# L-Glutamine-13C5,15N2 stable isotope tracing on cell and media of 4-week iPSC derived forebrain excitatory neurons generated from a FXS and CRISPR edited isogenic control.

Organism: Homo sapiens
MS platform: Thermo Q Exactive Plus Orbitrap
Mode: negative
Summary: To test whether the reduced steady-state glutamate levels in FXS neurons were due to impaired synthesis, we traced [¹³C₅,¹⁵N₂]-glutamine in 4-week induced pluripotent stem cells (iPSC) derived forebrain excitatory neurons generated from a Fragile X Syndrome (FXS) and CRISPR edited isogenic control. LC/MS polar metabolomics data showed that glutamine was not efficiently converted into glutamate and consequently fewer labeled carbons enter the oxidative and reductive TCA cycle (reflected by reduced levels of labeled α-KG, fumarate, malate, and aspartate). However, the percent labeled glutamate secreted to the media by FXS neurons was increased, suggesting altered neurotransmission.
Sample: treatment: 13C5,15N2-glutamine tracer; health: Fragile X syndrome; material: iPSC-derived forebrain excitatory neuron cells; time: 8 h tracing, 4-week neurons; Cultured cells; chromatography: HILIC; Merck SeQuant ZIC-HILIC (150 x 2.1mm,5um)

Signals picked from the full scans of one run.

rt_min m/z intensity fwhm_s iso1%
13.24 87.039 6.5e4 9 -
13.26 100.003 1.7e5 42 -
13.26 253.077 1.7e5 36 -
13.26 170.996 1.6e5 154 -
13.26 103.034 8.2e4 7 -
13.26 111.008 8.0e4 12 -
13.26 131.070 6.4e4 10 -
13.29 301.051 1.6e5 41 5
13.29 151.039 6.9e4 7 -
13.29 155.946 6.4e4 10 -
13.31 106.036 7.4e4 7 -
13.31 241.092 6.1e4 20 -
13.31 319.049 5.5e4 14 -
13.34 158.081 1.2e5 130 -
13.34 186.041 1.0e5 17 -
13.34 165.030 7.2e4 6 -
13.34 247.084 6.9e4 4 -
13.34 143.045 6.8e4 6 -
13.34 201.041 6.8e4 7 -
13.34 208.062 6.2e4 17 -
13.34 195.067 5.9e4 6 -
13.34 235.084 5.8e4 9 -
13.36 164.115 6.8e4 12 -
13.38 117.928 1.1e5 32 -
13.38 192.041 7.0e4 10 -
13.38 203.076 6.7e4 12 -
13.38 188.065 6.1e4 6 -
13.41 112.936 5.1e5 12 -
13.41 117.020 3.5e5 9 -
13.41 119.035 1.2e5 13 -
13.41 168.077 1.2e5 25 -
13.41 135.038 1.2e5 26 -
13.41 131.060 9.4e4 14 -
13.41 260.079 8.8e4 5 -
13.41 134.054 8.5e4 23 -
13.41 192.089 8.5e4 14 -
13.41 208.072 7.9e4 7 -
13.41 122.054 7.4e4 14 -
13.41 196.072 7.1e4 12 -
13.41 132.031 6.8e4 6 -
